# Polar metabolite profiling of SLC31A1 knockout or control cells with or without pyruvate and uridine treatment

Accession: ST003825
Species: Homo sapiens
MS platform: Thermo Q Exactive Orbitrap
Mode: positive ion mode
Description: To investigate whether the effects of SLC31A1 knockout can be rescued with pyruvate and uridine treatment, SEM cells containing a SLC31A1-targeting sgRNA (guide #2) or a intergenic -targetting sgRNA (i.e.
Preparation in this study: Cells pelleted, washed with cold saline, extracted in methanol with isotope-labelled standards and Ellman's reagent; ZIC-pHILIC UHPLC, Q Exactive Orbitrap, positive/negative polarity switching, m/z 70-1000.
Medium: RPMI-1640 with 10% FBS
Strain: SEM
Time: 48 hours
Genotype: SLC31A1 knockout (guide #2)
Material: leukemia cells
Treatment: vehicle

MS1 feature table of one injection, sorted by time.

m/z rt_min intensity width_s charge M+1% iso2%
215.016 11.89 7.7e4 12 - - -
455.023 11.89 6.8e4 14 - - -
823.758 11.89 5.5e4 17 - - -
375.052 11.89 5.4e4 51 - - -
710.645 11.89 5.3e4 18 - - -
705.790 11.89 5.1e4 14 - - -
345.049 11.89 4.8e4 20 - - -
335.060 11.89 4.4e4 35 - - -
828.920 11.89 4.4e4 29 - - -
567.115 11.89 4.2e4 64 - - -
160.076 11.89 3.7e4 61 - - -
274.041 11.89 3.6e4 12 - - -
905.913 11.89 3.5e4 18 - - -
317.048 11.91 2.1e5 31 1 14 -
357.042 11.91 1.5e5 26 - - -
397.087 11.91 6.9e4 11 - - -
352.086 11.91 6.5e4 35 - - -
830.671 11.91 4.7e4 31 - - -
269.029 11.91 4.7e4 29 - - -
507.054 11.91 4.6e4 26 - - -
823.591 11.91 4.3e4 12 - - -
243.965 11.91 4.2e4 41 - - -
304.023 11.91 3.9e4 24 - - -
646.142 11.91 3.5e4 49 - - -
233.077 11.91 3.2e4 35 - - -
285.155 11.91 3.0e4 26 - - -
710.072 11.94 3.7e5 34 - - -
993.702 11.94 1.4e5 32 - - -
362.082 11.94 1.2e5 14 - - -
621.439 11.94 7.9e4 41 - - -
585.127 11.94 6.3e4 23 - - -
474.096 11.94 3.5e4 8 - - -
607.110 11.94 3.5e4 41 - - -
332.060 11.94 3.0e4 31 - - -
827.918 11.96 1.9e5 31 - - -
398.994 11.96 8.2e4 18 - - -
649.096 11.96 7.5e4 20 1 35 -
618.146 11.96 4.1e4 61 - - -
371.059 11.96 3.9e4 75 - - -
152.092 11.96 3.6e4 21 - - -
320.000 11.96 3.5e4 20 - - -
621.314 11.99 9.0e4 38 - - -
266.050 11.99 4.9e4 12 - - -
341.002 11.99 4.7e4 18 - - -
322.992 11.99 3.5e4 8 - - -
383.021 12.01 3.9e5 17 1 17 -
606.083 12.01 1.4e5 14 - - -
406.096 12.01 1.3e5 18 - - -
175.181 12.01 4.1e4 48 - - -
380.117 12.01 3.1e4 18 - - -
488.124 12.04 1.5e5 77 1 22 -
455.102 12.04 1.1e5 72 - - -
536.007 12.04 5.5e4 20 - - -
461.104 12.04 5.4e4 14 - - -
557.124 12.04 4.6e4 9 - - -
540.101 12.04 4.3e4 11 - - -
397.097 12.04 3.9e4 26 - - -
515.101 12.04 3.0e4 86 - - -
320.060 12.06 1.7e5 15 - - -
337.134 12.06 8.5e4 23 - - -
830.504 12.06 8.0e4 11 - - -
208.045 12.06 7.9e4 21 - - -
438.095 12.06 7.2e4 77 - - -
493.079 12.06 6.3e4 87 - - -
523.129 12.06 3.1e4 24 - - -
342.042 12.09 5.5e4 17 - - -
475.107 12.09 3.9e4 58 - - -
621.690 12.09 3.0e4 17 - - -
399.091 12.12 1.5e5 15 - - -
382.077 12.12 1.3e5 17 - - -
405.043 12.12 1.2e5 15 - - -
458.113 12.12 6.4e4 118 - - -
468.097 12.12 6.3e4 60 - - -
381.081 12.12 3.5e4 12 - - -
160.133 12.12 3.3e4 100 - - -
334.076 12.12 3.3e4 43 - - -
427.025 12.12 3.0e4 9 - - -
463.071 12.14 1.9e5 18 1 16 -
485.053 12.14 1.4e5 18 1 20 -
483.991 12.14 8.0e4 20 - - -
384.112 12.14 3.5e4 12 - - -
157.170 12.14 3.5e4 132 - - -
505.959 12.14 3.3e4 12 - - -
508.129 12.14 3.2e4 32 - - -
393.065 12.14 3.1e4 15 - - -
263.087 12.17 3.5e5 12 1 9 -
344.048 12.17 9.1e4 12 - - -
489.086 12.17 4.2e4 40 - - -
430.118 12.17 3.0e4 14 - - -
351.150 12.19 8.8e4 12 - - -
500.124 12.19 3.7e4 38 - - -
321.044 12.19 3.4e4 54 - - -
407.042 12.22 3.8e5 15 1 15 -
539.118 12.22 5.8e4 23 - - -
423.016 12.22 5.3e4 17 - - -
560.123 12.22 3.7e4 15 - - -
289.067 12.22 3.5e4 9 - - -
198.149 12.22 3.4e4 95 - - -
136.039 12.22 3.1e4 99 - - -
514.103 12.22 3.1e4 134 - - -
189.160 12.24 1.8e5 18 - - -
601.123 12.24 7.1e4 28 - - -
98.096 12.24 3.3e4 220 - - -
519.097 12.24 3.1e4 72 - - -
305.050 12.24 3.1e4 15 - - -
429.023 12.24 3.1e4 15 - - -
150.055 12.24 3.0e4 212 - - -
111.092 12.27 2.7e5 432 - - -
706.220 12.27 5.1e4 9 - - -
284.196 12.27 4.5e4 289 - - -
554.132 12.27 4.1e4 61 - - -
460.203 12.27 3.1e4 56 - - -
617.943 12.30 3.9e4 14 - - -
445.977 12.30 3.5e4 376 - - -
491.103 12.30 2.9e4 60 - - -
397.086 12.32 1.2e5 28 - - -
433.059 12.32 4.5e4 52 - - -
549.109 12.32 3.9e4 86 - - -
396.091 12.32 3.1e4 29 - - -
623.102 12.32 3.1e4 23 - - -
630.147 12.35 5.2e4 20 - - -
405.064 12.35 4.6e4 23 - - -
191.139 12.35 3.7e4 51 - - -
482.113 12.35 3.5e4 58 - - -
589.098 12.35 3.0e4 52 - - -
424.100 12.37 2.1e5 11 1 17 -
450.087 12.37 5.4e4 32 - - -
595.112 12.37 3.1e4 23 - - -
280.113 12.40 9.1e4 14 - - -
453.086 12.40 8.1e4 34 - - -
510.120 12.40 5.9e4 14 - - -
423.076 12.40 4.1e4 57 - - -
476.076 12.40 3.5e4 11 - - -
531.097 12.42 3.8e4 54 - - -
511.091 12.42 3.6e4 54 - - -
621.564 12.42 3.4e4 26 - - -
409.058 12.42 3.2e4 26 - - -
429.063 12.45 3.6e4 37 - - -
540.101 12.45 3.1e4 45 - - -
475.068 12.47 8.1e4 45 - - -
445.058 12.47 4.3e4 32 - - -
612.136 12.47 2.9e4 43 - - -
116.071 12.50 2.8e5 25 - - -
584.139 12.50 6.4e4 32 - - -
377.010 12.50 4.3e4 17 - - -
830.504 12.50 4.0e4 15 - - -
445.097 12.50 3.5e4 17 - - -
339.054 12.53 3.2e5 12 1 13 6
369.248 12.53 1.4e5 20 1 23 -
380.081 12.53 9.1e4 18 - - -
446.093 12.53 8.8e4 25 - - -
384.112 12.53 5.5e4 20 - - -
341.002 12.53 4.1e4 23 - - -
115.087 12.55 6.2e4 22 - - -
411.052 12.55 3.8e4 20 - - -
345.043 12.55 3.5e4 17 - - -
434.127 12.55 3.4e4 20 - - -
363.055 12.58 1.9e5 17 1 12 -
408.112 12.58 1.1e5 15 - - -
385.036 12.60 1.0e5 15 - - -
456.097 12.60 5.4e4 23 1 30 -
551.125 12.60 5.3e4 45 - - -
286.139 12.60 3.7e4 115 - - -
405.026 12.60 3.3e4 15 - - -
503.064 12.63 5.0e4 48 - - -
377.031 12.63 4.7e4 15 - - -
144.077 12.63 4.0e4 29 - - -
534.130 12.65 1.0e5 28 1 20 -
498.109 12.65 9.3e4 46 - - -
598.067 12.65 5.2e4 14 - - -
386.995 12.68 8.2e4 17 - - -
396.075 12.68 5.9e4 18 - - -
405.008 12.68 4.6e4 17 - - -
348.055 12.68 3.2e4 42 - - -
331.029 12.71 1.4e5 19 1 14 -
393.003 12.71 9.5e4 20 - - -
394.096 12.71 7.1e4 17 - - -
347.071 12.76 1.6e5 14 1 14 -
230.113 12.78 2.3e5 143 1 12 -
600.139 12.78 3.9e4 97 - - -
535.093 12.78 3.7e4 46 - - -
101.090 12.78 3.5e4 49 - - -
539.086 12.78 3.3e4 34 - - -
161.128 12.81 3.4e5 22 1 9 -
144.102 12.81 1.4e5 23 - - -
520.104 12.81 8.1e4 22 - - -
442.084 12.81 4.4e4 15 - - -
552.120 12.81 3.9e4 51 - - -
556.140 12.86 5.0e4 28 - - -
368.081 12.89 4.0e4 37 - - -
561.097 12.91 3.7e4 12 - - -
172.982 12.96 7.9e4 22 - - -
455.080 12.96 5.9e4 12 - - -
339.054 12.99 1.5e5 29 - - -
373.036 12.99 3.0e4 46 - - -
533.113 13.01 3.5e4 22 - - -
391.047 13.04 5.5e4 15 - - -
386.092 13.07 2.9e4 31 - - -
234.982 13.12 9.0e4 23 - - -
457.058 13.14 3.2e4 96 - - -
